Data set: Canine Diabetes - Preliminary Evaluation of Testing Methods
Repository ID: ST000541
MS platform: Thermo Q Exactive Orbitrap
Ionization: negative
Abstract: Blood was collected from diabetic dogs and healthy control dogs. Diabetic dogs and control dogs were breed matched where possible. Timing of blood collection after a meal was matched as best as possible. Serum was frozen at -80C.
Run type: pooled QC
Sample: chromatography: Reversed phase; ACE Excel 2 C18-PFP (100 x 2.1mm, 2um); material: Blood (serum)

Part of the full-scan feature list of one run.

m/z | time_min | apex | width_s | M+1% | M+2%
120.0566 | 11.45 | 1.3e5 | 1 | - | -
933.4023 | 11.45 | 1.2e5 | 2 | - | -
949.3687 | 11.45 | 1.1e5 | 2 | 63 | -
124.0515 | 11.45 | 1.1e5 | 2 | - | -
134.0361 | 11.45 | 1.0e5 | 1 | - | -
157.0519 | 11.45 | 9.6e4 | 1 | - | -
433.0928 | 11.45 | 4.7e5 | 3 | 21 | -
955.3857 | 11.45 | 2.4e5 | 2 | 50 | 11
388.1133 | 11.45 | 1.5e5 | 3 | 16 | -
449.0648 | 11.45 | 1.5e5 | 2 | - | -
100.0034 | 11.45 | 1.3e5 | 3 | - | -
211.1343 | 11.45 | 1.3e5 | 3 | 13 | -
399.1222 | 11.45 | 2.8e5 | 3 | 21 | -
130.0657 | 11.45 | 2.2e5 | 2 | - | -
691.2309 | 11.45 | 1.8e5 | 2 | 35 | -
164.8359 | 11.45 | 1.3e5 | 5 | - | -
697.2456 | 11.45 | 1.0e5 | 2 | 51 | -
361.0938 | 11.46 | 6.5e5 | 3 | - | -
363.0910 | 11.46 | 2.2e5 | 3 | 24 | -
341.1961 | 11.46 | 1.3e5 | 2 | 30 | -
201.1497 | 11.46 | 1.2e5 | 2 | - | -
501.0806 | 11.46 | 1.0e5 | 2 | - | -
439.1092 | 11.46 | 3.5e5 | 3 | 23 | -
313.2018 | 11.46 | 1.9e5 | 2 | - | -
145.0517 | 11.46 | 1.6e5 | 1 | - | -
131.0362 | 11.46 | 1.1e5 | 1 | - | -
170.8708 | 11.47 | 1.1e5 | 44 | - | -
183.1389 | 11.47 | 1.1e5 | 2 | - | -
146.9610 | 11.48 | 1.1e5 | 55 | - | -
196.0250 | 11.48 | 1.0e5 | 60 | - | -
164.9272 | 11.49 | 3.3e5 | 55 | - | -
213.1132 | 11.49 | 1.1e5 | 3 | 12 | -
166.9242 | 11.50 | 1.1e5 | 50 | - | -
248.9801 | 11.50 | 5.2e5 | 3 | 5 | -
294.9856 | 11.50 | 2.2e5 | 2 | 6 | -
88.9877 | 11.50 | 1.7e5 | 1 | - | -
265.1421 | 11.50 | 1.2e5 | 2 | 16 | -
107.0361 | 11.50 | 1.2e5 | 2 | - | -
242.9432 | 11.51 | 3.2e5 | 66 | - | -
175.9594 | 11.51 | 1.2e5 | 53 | - | -
197.9631 | 11.51 | 1.1e5 | 37 | - | -
255.1601 | 11.52 | 1.4e5 | 3 | 14 | -
471.1544 | 11.53 | 2.1e5 | 2 | 22 | -
477.1714 | 11.53 | 1.8e5 | 2 | 23 | -
423.1793 | 11.53 | 1.1e5 | 2 | 23 | 25
88.9877 | 11.57 | 1.5e5 | 1 | - | -
89.0240 | 11.57 | 3.0e5 | 111 | - | -
102.9566 | 11.58 | 4.7e5 | 73 | 2 | -
96.9693 | 11.59 | 2.6e5 | 73 | - | -
213.1132 | 11.60 | 3.7e5 | 3 | 14 | -
88.9877 | 11.60 | 1.3e5 | 2 | - | -
299.1862 | 11.60 | 1.2e5 | 2 | 20 | -
92.0250 | 11.60 | 2.4e5 | 32 | - | -
510.2528 | 11.60 | 1.0e5 | 11 | - | -
104.9537 | 11.61 | 1.6e5 | 73 | - | -
179.0712 | 11.61 | 9.7e4 | 3 | - | -
180.9730 | 11.62 | 3.7e5 | 73 | - | -
93.0074 | 11.63 | 1.2e5 | 12 | - | -
255.1601 | 11.64 | 5.6e5 | 2 | 16 | -
129.9758 | 11.64 | 2.5e5 | 62 | - | -
279.1236 | 11.66 | 5.3e5 | 2 | 18 | 2
397.2205 | 11.66 | 2.7e5 | 4 | 24 | -
253.1444 | 11.66 | 1.6e5 | 3 | 19 | -
365.2099 | 11.66 | 1.3e5 | 4 | 20 | -
163.0625 | 11.66 | 1.0e5 | 2 | - | -
481.2807 | 11.68 | 3.5e5 | 2 | 28 | 6
329.1976 | 11.68 | 4.8e5 | 2 | 18 | 3
248.9603 | 11.69 | 1.5e5 | 73 | 5 | -
373.2229 | 11.69 | 1.3e5 | 2 | 20 | -
369.1730 | 11.70 | 1.1e5 | 4 | 23 | -
399.2021 | 11.72 | 1.3e5 | 2 | 19 | -
190.9284 | 11.73 | 7.2e5 | 126 | - | -
223.0611 | 11.73 | 2.3e5 | 3 | 13 | -
369.1905 | 11.73 | 3.8e5 | 2 | 19 | -
337.1787 | 11.73 | 1.6e5 | 2 | 15 | 37
491.1876 | 11.75 | 1.6e5 | 2 | 19 | -
201.1496 | 11.76 | 2.7e5 | 2 | 13 | -
485.1705 | 11.76 | 1.5e5 | 2 | 19 | -
507.2233 | 11.76 | 1.5e5 | 2 | 26 | -
215.1651 | 11.76 | 1.3e5 | 2 | 16 | -
213.1132 | 11.77 | 1.1e5 | 3 | 14 | -
311.1863 | 11.78 | 1.7e5 | 3 | 22 | -
193.0868 | 11.78 | 9.4e4 | 3 | 13 | -
399.2022 | 11.78 | 2.0e5 | 2 | 22 | -
145.0519 | 11.78 | 1.4e5 | 4 | 9 | -
88.9877 | 11.78 | 2.4e5 | 2 | - | -
107.0361 | 11.78 | 2.1e5 | 3 | - | -
122.0361 | 11.78 | 1.4e5 | 3 | - | -
107.0441 | 11.78 | 9.4e4 | 2 | - | -
425.1816 | 11.79 | 4.0e5 | 2 | 23 | 4
445.2442 | 11.79 | 1.3e5 | 5 | 24 | -
253.1444 | 11.80 | 1.2e5 | 2 | 15 | -
325.2018 | 11.81 | 1.0e5 | 2 | 18 | -
187.1338 | 11.83 | 1.5e5 | 8 | 15 | -
257.1757 | 11.83 | 1.1e5 | 3 | 18 | -
301.2019 | 11.84 | 2.2e5 | 2 | 19 | -
287.2226 | 11.84 | 1.9e5 | 2 | 18 | -
207.1389 | 11.85 | 1.5e5 | 3 | 18 | -
341.1966 | 11.86 | 5.6e5 | 2 | 21 | 3
425.1817 | 11.86 | 1.1e5 | 3 | - | -
201.9912 | 11.87 | 1.4e5 | 3 | 11 | 37
347.1612 | 11.87 | 1.1e5 | 2 | 19 | -
93.0074 | 11.87 | 1.2e5 | 28 | - | -
119.9470 | 11.91 | 1.7e5 | 63 | - | -
401.2178 | 11.93 | 2.1e5 | 2 | 22 | 5
373.2229 | 11.93 | 9.4e4 | 2 | 24 | -
314.1608 | 11.96 | 2.7e5 | 2 | 17 | -
240.0877 | 11.96 | 1.4e5 | 2 | - | -
413.2179 | 11.96 | 1.3e5 | 6 | 25 | -
309.0742 | 11.97 | 3.3e5 | 2 | 18 | -
512.2684 | 11.97 | 1.0e5 | 12 | - | -
257.1757 | 12.00 | 1.8e5 | 2 | 16 | -
309.1706 | 12.01 | 3.6e5 | 2 | 19 | -
434.2195 | 12.01 | 1.9e5 | 2 | 27 | 4
315.2174 | 12.03 | 6.9e5 | 2 | 19 | 3
213.1495 | 12.04 | 2.7e5 | 2 | 14 | -
343.2124 | 12.05 | 3.3e5 | 2 | 18 | -
499.1863 | 12.05 | 1.4e5 | 3 | 22 | -
505.2029 | 12.06 | 1.4e5 | 3 | 29 | -
451.2104 | 12.06 | 1.2e5 | 3 | 25 | 34
341.1965 | 12.10 | 1.3e5 | 2 | 19 | -
177.0919 | 12.10 | 1.0e5 | 2 | - | -
185.0970 | 12.10 | 1.9e5 | 2 | 16 | -
170.0736 | 12.10 | 9.4e4 | 2 | - | -
246.9050 | 12.10 | 1.9e5 | 7 | - | -
229.0867 | 12.10 | 1.4e5 | 2 | 15 | -
297.0740 | 12.10 | 1.3e5 | 2 | 18 | -
180.8996 | 12.10 | 9.9e4 | 73 | - | -
146.9386 | 12.11 | 4.4e5 | 171 | - | -
244.9079 | 12.11 | 1.9e5 | 7 | - | -
329.1523 | 12.11 | 1.5e5 | 2 | 19 | 36
221.1543 | 12.11 | 1.3e5 | 2 | 18 | -
361.1630 | 12.11 | 3.6e5 | 2 | 21 | 3
236.1054 | 12.11 | 1.5e5 | 2 | 14 | -
112.9986 | 12.12 | 1.4e5 | 46 | - | -
343.2123 | 12.15 | 1.5e5 | 3 | 21 | -
269.1756 | 12.16 | 1.0e5 | 2 | 21 | -
207.1389 | 12.19 | 2.6e5 | 4 | 13 | -
227.1288 | 12.22 | 2.8e5 | 3 | 13 | -
437.2907 | 12.27 | 9.6e4 | 2 | 28 | -
441.2493 | 12.31 | 2.2e5 | 2 | 28 | 5
415.2336 | 12.32 | 9.9e4 | 2 | 23 | -
435.2961 | 12.33 | 2.5e5 | 2 | 25 | 5
146.9659 | 12.36 | 1.8e5 | 62 | - | -
100.9607 | 12.36 | 1.4e5 | 86 | - | -
451.2312 | 12.37 | 6.9e5 | 2 | 24 | 4
437.2905 | 12.38 | 1.3e5 | 2 | 27 | -
391.2851 | 12.39 | 1.3e5 | 2 | 27 | -
179.0712 | 12.39 | 1.3e5 | 3 | 12 | -
309.1706 | 12.42 | 1.9e5 | 5 | 19 | -
473.2753 | 12.43 | 1.1e5 | 2 | 27 | -
227.1288 | 12.49 | 2.9e5 | 3 | - | -
309.1706 | 12.51 | 3.2e5 | 2 | 19 | -
439.2334 | 12.52 | 1.5e5 | 2 | 24 | -
374.2440 | 12.53 | 7.1e5 | 2 | 23 | 4
225.1495 | 12.53 | 9.4e4 | 2 | 15 | -
785.4736 | 12.53 | 1.8e5 | 2 | 60 | 50
437.2404 | 12.53 | 1.2e5 | 3 | 29 | -
512.2991 | 12.56 | 6.3e5 | 3 | 25 | 5
191.1077 | 12.57 | 4.5e5 | 3 | 13 | -
163.8974 | 12.57 | 3.9e5 | 17 | - | -
165.8944 | 12.57 | 1.4e5 | 17 | - | -
119.9075 | 12.59 | 2.7e5 | 18 | - | -
140.9861 | 12.59 | 1.8e5 | 333 | - | -
92.0250 | 12.60 | 2.5e5 | 39 | - | -
99.9255 | 12.63 | 1.4e5 | 19 | - | -
257.0486 | 12.65 | 2.0e5 | 2 | 17 | -
286.0512 | 12.66 | 1.6e5 | 3 | 20 | -
562.3148 | 12.66 | 1.5e5 | 3 | 29 | 8
276.0224 | 12.66 | 1.2e5 | 3 | 21 | 33
146.9659 | 12.66 | 1.7e5 | 8 | - | -
119.9470 | 12.67 | 1.6e5 | 32 | - | -
586.3149 | 12.68 | 2.7e5 | 2 | 33 | 9
329.2332 | 12.68 | 3.2e5 | 2 | 19 | -
315.2539 | 12.69 | 3.8e5 | 2 | 21 | -
479.2414 | 12.69 | 3.0e5 | 2 | 27 | 37
909.5192 | 12.69 | 1.9e5 | 2 | 46 | 13
162.8389 | 12.69 | 1.2e5 | 2 | - | -
527.2212 | 12.69 | 1.1e5 | 2 | 24 | -
155.8657 | 12.69 | 9.1e4 | 2 | - | -
543.1900 | 12.70 | 3.0e5 | 2 | 34 | 53
533.2338 | 12.70 | 1.9e5 | 2 | 27 | -
526.1872 | 12.70 | 1.5e5 | 2 | 24 | -
412.9663 | 12.70 | 5.7e5 | 6 | 10 | -
368.9761 | 12.71 | 2.5e5 | 6 | - | -
562.3148 | 12.72 | 1.2e5 | 2 | - | -
286.1447 | 12.72 | 2.3e5 | 3 | 20 | -
239.1287 | 12.72 | 1.2e5 | 3 | 20 | -
361.1631 | 12.76 | 5.0e5 | 2 | 21 | 4
329.1522 | 12.76 | 1.1e5 | 2 | 19 | 32
393.1007 | 12.76 | 1.1e5 | 2 | 31 | -
92.0066 | 12.78 | 2.8e5 | 28 | - | -
88.0036 | 12.79 | 9.5e4 | 48 | - | -
313.0783 | 12.79 | 2.9e5 | 3 | 26 | 15
449.2541 | 12.80 | 1.4e5 | 2 | 24 | -
538.3147 | 12.80 | 6.7e5 | 3 | 28 | 6
476.2781 | 12.88 | 3.3e5 | 2 | 26 | 6
500.2782 | 12.91 | 6.7e5 | 2 | 30 | 6
524.2780 | 12.93 | 2.7e5 | 2 | 30 | 5
249.1129 | 12.94 | 1.2e5 | 2 | 15 | -
263.1651 | 12.94 | 1.0e5 | 3 | 16 | -
383.2413 | 12.95 | 2.7e5 | 2 | 23 | -
351.2305 | 12.95 | 1.2e5 | 2 | 19 | 35
93.0073 | 12.95 | 1.1e5 | 139 | - | -
501.3071 | 12.97 | 2.1e5 | 3 | 34 | 6
632.3177 | 12.98 | 1.1e5 | 3 | 31 | -
295.1548 | 12.99 | 2.2e5 | 2 | 17 | -
612.3304 | 13.00 | 1.4e5 | 2 | 34 | -
112.9986 | 13.02 | 1.1e5 | 5 | - | -
457.2807 | 13.03 | 5.0e5 | 2 | 27 | 6
500.2783 | 13.04 | 6.2e5 | 2 | 30 | 6
524.2781 | 13.04 | 3.1e5 | 2 | 27 | -
526.3152 | 13.05 | 2.2e5 | 3 | 27 | 8
231.0215 | 13.07 | 5.9e5 | 2 | 15 | 32
385.0459 | 13.07 | 1.2e5 | 2 | 22 | 31
165.8944 | 13.10 | 2.0e5 | 58 | - | -
163.8974 | 13.11 | 5.6e5 | 37 | - | -
119.9075 | 13.11 | 4.0e5 | 64 | - | -
121.9047 | 13.11 | 1.4e5 | 57 | - | -
612.3304 | 13.11 | 3.5e5 | 2 | 34 | 8
656.3180 | 13.12 | 1.4e5 | 3 | 38 | -
504.3036 | 13.12 | 1.0e5 | 2 | 32 | -
632.3179 | 13.13 | 5.0e5 | 3 | 34 | 7
554.3017 | 13.13 | 3.2e5 | 3 | 33 | 39
636.2609 | 13.13 | 2.6e5 | 3 | 40 | 17
293.1758 | 13.13 | 6.9e5 | 3 | 20 | -
265.1476 | 13.14 | 3.4e5 | 8 | - | -
297.1527 | 13.15 | 1.5e5 | 13 | - | -
112.9986 | 13.16 | 1.1e5 | 13 | - | -
224.0927 | 13.18 | 2.2e5 | 2 | 9 | -
99.9254 | 13.22 | 2.3e5 | 39 | - | -
119.9469 | 13.22 | 9.1e4 | 24 | - | -
277.1807 | 13.23 | 1.9e5 | 2 | 20 | -
313.2383 | 13.26 | 9.8e4 | 3 | 19 | -
118.9236 | 13.29 | 1.2e5 | 22 | - | -
146.9659 | 13.30 | 9.7e4 | 23 | - | -
590.3458 | 13.32 | 1.1e5 | 3 | 45 | -
189.9314 | 13.33 | 1.8e5 | 213 | - | -
614.3460 | 13.33 | 9.3e4 | 3 | 42 | -
112.9986 | 13.34 | 1.1e5 | 2 | - | -
471.2962 | 13.37 | 3.1e5 | 2 | 26 | 7
99.9254 | 13.37 | 2.3e5 | 9 | - | -
608.3177 | 13.37 | 1.9e5 | 3 | 29 | -
612.2606 | 13.37 | 1.3e5 | 3 | 39 | -
530.3018 | 13.38 | 1.2e5 | 3 | 28 | 39
92.0066 | 13.39 | 2.6e5 | 45 | - | -
112.9986 | 13.41 | 1.1e5 | 16 | - | -
145.9416 | 13.41 | 1.1e5 | 191 | - | -
187.9417 | 13.42 | 1.0e5 | 149 | - | -
452.2781 | 13.44 | 4.4e5 | 2 | 26 | 5
96.9693 | 13.44 | 1.2e5 | 4 | - | -
478.2938 | 13.46 | 1.0e5 | 3 | 27 | -
590.3459 | 13.47 | 4.5e5 | 3 | 33 | 7
98.9389 | 13.49 | 1.2e5 | 35 | - | -
96.9693 | 13.50 | 1.1e5 | 20 | - | -
269.1309 | 13.54 | 1.4e5 | 39 | - | -
345.1318 | 13.54 | 1.1e5 | 2 | 16 | -
147.9268 | 13.54 | 9.2e4 | 10 | - | -
530.3021 | 13.55 | 7.2e5 | 3 | 29 | -
174.9260 | 13.55 | 1.0e5 | 6 | - | -
203.9393 | 13.55 | 9.8e4 | 6 | - | -
676.3059 | 13.55 | 1.1e5 | 5 | 43 | -
129.9364 | 13.56 | 6.5e5 | 7 | - | -
480.3042 | 13.56 | 2.4e5 | 3 | - | -
680.2487 | 13.56 | 1.1e5 | 5 | - | -
532.2994 | 13.56 | 2.5e5 | 4 | 30 | -
688.2612 | 13.56 | 1.3e5 | 4 | 37 | 45
529.3383 | 13.58 | 4.0e5 | 2 | 36 | 7
566.3462 | 13.58 | 4.3e5 | 3 | 27 | 7
478.2938 | 13.63 | 4.7e5 | 2 | 30 | -
98.9389 | 13.69 | 1.4e5 | 14 | - | -
118.9233 | 13.69 | 9.8e4 | 26 | - | -
231.9314 | 13.70 | 3.7e5 | 225 | - | -
634.3334 | 13.74 | 2.4e5 | 3 | 28 | 7
638.2765 | 13.75 | 2.4e5 | 3 | 43 | 12
556.3172 | 13.75 | 1.6e5 | 3 | 30 | 41
311.1685 | 13.77 | 3.2e5 | 29 | 21 | -
526.3512 | 13.78 | 1.0e5 | 5 | 35 | -
96.9693 | 13.82 | 1.0e5 | 45 | - | -
112.9986 | 13.84 | 1.0e5 | 83 | - | -
116.8949 | 13.88 | 9.1e4 | 13 | - | -
165.0407 | 13.89 | 3.8e5 | 3 | - | -
99.9254 | 13.91 | 2.6e5 | 32 | - | -
89.0240 | 13.91 | 1.4e5 | 20 | - | -
98.9389 | 13.93 | 1.6e5 | 21 | - | -
554.3455 | 13.98 | 9.6e4 | 4 | 35 | -
102.9330 | 14.02 | 1.7e5 | 135 | - | -
116.9617 | 14.02 | 1.0e5 | 28 | 8 | -
92.0066 | 14.03 | 2.4e5 | 29 | - | -
116.8946 | 14.04 | 1.0e5 | 2 | - | -
99.9254 | 14.06 | 2.5e5 | 1 | - | -
99.9254 | 14.09 | 2.6e5 | 4 | - | -
554.3459 | 14.09 | 2.2e5 | 4 | 30 | 5
671.4012 | 14.10 | 1.3e5 | 3 | 40 | -
116.8946 | 14.11 | 1.0e5 | 6 | - | -
509.1240 | 14.11 | 9.4e4 | 54 | - | -
299.2588 | 14.13 | 9.1e4 | 3 | 28 | -
116.9617 | 14.13 | 1.0e5 | 8 | - | -
99.9254 | 14.15 | 2.6e5 | 2 | - | -
361.2051 | 14.15 | 1.3e5 | 2 | 25 | -
98.9389 | 14.16 | 1.6e5 | 6 | - | -
91.0297 | 14.17 | 1.1e5 | 74 | - | -
116.9607 | 14.17 | 1.0e5 | 1 | - | -
87.0083 | 14.18 | 1.6e5 | 85 | - | -
271.2278 | 14.18 | 9.7e4 | 2 | 20 | -
116.8954 | 14.19 | 1.0e5 | 4 | - | -
233.1545 | 14.20 | 7.3e5 | 2 | 19 | 1
100.9606 | 14.21 | 2.0e5 | 85 | - | -
98.9389 | 14.21 | 1.6e5 | 4 | - | -
116.9617 | 14.23 | 1.1e5 | 4 | 9 | -
95.0248 | 14.24 | 9.6e4 | 15 | - | -
299.2589 | 14.25 | 2.2e5 | 2 | 23 | -
116.8947 | 14.27 | 1.2e5 | 4 | - | -
89.0240 | 14.28 | 1.2e5 | 3 | - | -
293.1787 | 14.32 | 1.2e5 | 11 | 19 | -
239.0673 | 14.32 | 7.6e5 | 2 | 12 | 2
89.0240 | 14.33 | 1.2e5 | 95 | - | -
325.1839 | 14.33 | 2.5e5 | 32 | 23 | -
299.2589 | 14.34 | 1.7e5 | 3 | 20 | -
199.8508 | 14.35 | 1.2e5 | 144 | - | -
116.9619 | 14.36 | 1.2e5 | 6 | - | -
99.9254 | 14.38 | 2.9e5 | 12 | - | -
98.9389 | 14.41 | 1.7e5 | 3 | - | -
116.9634 | 14.43 | 9.6e4 | 2 | - | -
299.2588 | 14.44 | 7.3e5 | 2 | 20 | 3
568.3615 | 14.46 | 5.7e5 | 4 | 34 | 6
480.3094 | 14.48 | 5.6e5 | 3 | 25 | 5
85.0039 | 14.50 | 4.2e5 | 333 | - | -
98.9388 | 14.52 | 1.7e5 | 14 | - | -
99.9254 | 14.55 | 2.8e5 | 3 | - | -
805.5773 | 14.56 | 1.2e5 | 90 | - | -
826.5604 | 14.56 | 1.5e5 | 94 | - | -
299.2589 | 14.57 | 5.9e5 | 2 | 20 | 2
699.4322 | 14.58 | 2.8e5 | 2 | 38 | 11
102.9327 | 14.59 | 1.3e5 | 3 | - | -
116.8960 | 14.60 | 1.2e5 | 6 | - | -
558.3330 | 14.64 | 2.1e5 | 5 | 34 | -
90.0093 | 14.64 | 1.8e5 | 4 | - | -
640.2920 | 14.64 | 4.8e5 | 4 | 41 | -
636.3492 | 14.64 | 2.9e5 | 4 | 29 | 8
99.9253 | 14.67 | 2.7e5 | 7 | - | -
116.8953 | 14.68 | 1.4e5 | 10 | - | -
299.2590 | 14.72 | 9.1e4 | 3 | 22 | -
116.9636 | 14.72 | 1.1e5 | 8 | - | -
102.9327 | 14.73 | 1.5e5 | 10 | - | -
90.0094 | 14.75 | 2.6e5 | 1 | - | -
102.9328 | 14.78 | 1.5e5 | 5 | - | -
239.0593 | 14.81 | 4.5e5 | 3 | 16 | 11
165.0407 | 14.81 | 1.3e5 | 4 | - | -
116.9639 | 14.81 | 9.7e4 | 2 | - | -
803.5637 | 14.85 | 4.0e5 | 110 | - | -
857.6067 | 14.85 | 9.8e4 | 94 | - | -
852.5758 | 14.85 | 1.3e5 | 81 | - | -
828.5753 | 14.86 | 3.0e5 | 107 | - | -
98.9388 | 14.86 | 1.6e5 | 60 | - | -
831.5948 | 14.86 | 3.6e5 | 106 | 39 | -
804.5724 | 14.87 | 2.8e5 | 101 | - | -
830.5913 | 14.88 | 7.1e5 | 104 | - | -
874.4912 | 14.89 | 1.0e5 | 83 | 62 | -
116.8964 | 14.92 | 1.3e5 | 3 | - | -
902.5220 | 14.93 | 9.7e4 | 78 | - | -
99.9254 | 14.93 | 2.9e5 | 24 | - | -
102.9327 | 14.93 | 1.5e5 | 8 | - | -
926.5216 | 14.94 | 1.1e5 | 57 | - | -
116.9634 | 14.96 | 1.3e5 | 3 | - | -
102.9328 | 15.00 | 1.5e5 | 6 | - | -
880.6074 | 15.00 | 1.5e5 | 94 | - | -
856.6019 | 15.03 | 2.5e5 | 104 | - | -
91.0297 | 15.03 | 1.9e5 | 34 | - | -
99.9254 | 15.08 | 2.8e5 | 1 | - | -
271.2277 | 15.08 | 1.2e5 | 3 | 19 | -
829.5789 | 15.14 | 1.5e5 | 101 | - | -
99.9253 | 15.15 | 2.8e5 | 3 | - | -
90.0093 | 15.24 | 5.0e5 | 6 | - | -
99.9254 | 15.24 | 2.9e5 | 5 | - | -
91.0297 | 15.24 | 2.5e5 | 14 | - | -
93.0092 | 15.24 | 1.3e5 | 2 | - | -
102.9328 | 15.27 | 1.4e5 | 12 | - | -
99.9254 | 15.29 | 2.7e5 | 3 | - | -
299.2589 | 15.31 | 9.4e4 | 3 | 28 | -
116.9620 | 15.33 | 1.5e5 | 70 | - | -
99.9254 | 15.37 | 2.8e5 | 8 | - | -
84.0279 | 15.37 | 9.4e4 | 4 | - | -
91.0297 | 15.39 | 2.2e5 | 3 | - | -
110.0359 | 15.42 | 6.9e5 | 48 | 6 | -
132.0567 | 15.42 | 6.9e5 | 9 | 7 | 6
163.0625 | 15.42 | 6.2e5 | 16 | - | -
157.0518 | 15.42 | 5.8e5 | 14 | 7 | -
124.0516 | 15.42 | 5.8e5 | 41 | - | -
134.0360 | 15.42 | 5.3e5 | 11 | 6 | -
118.0409 | 15.42 | 5.0e5 | 15 | 9 | -
133.0520 | 15.42 | 5.0e5 | 15 | 9 | 14
117.0204 | 15.42 | 4.9e5 | 9 | - | -
148.0516 | 15.42 | 4.7e5 | 7 | - | -
147.0675 | 15.42 | 3.0e5 | 10 | - | -
123.0564 | 15.42 | 2.8e5 | 15 | - | -
150.0671 | 15.42 | 2.3e5 | 15 | - | -
138.0672 | 15.42 | 1.9e5 | 15 | - | -
177.0781 | 15.42 | 1.8e5 | 14 | - | -
184.0627 | 15.42 | 1.7e5 | 7 | - | -
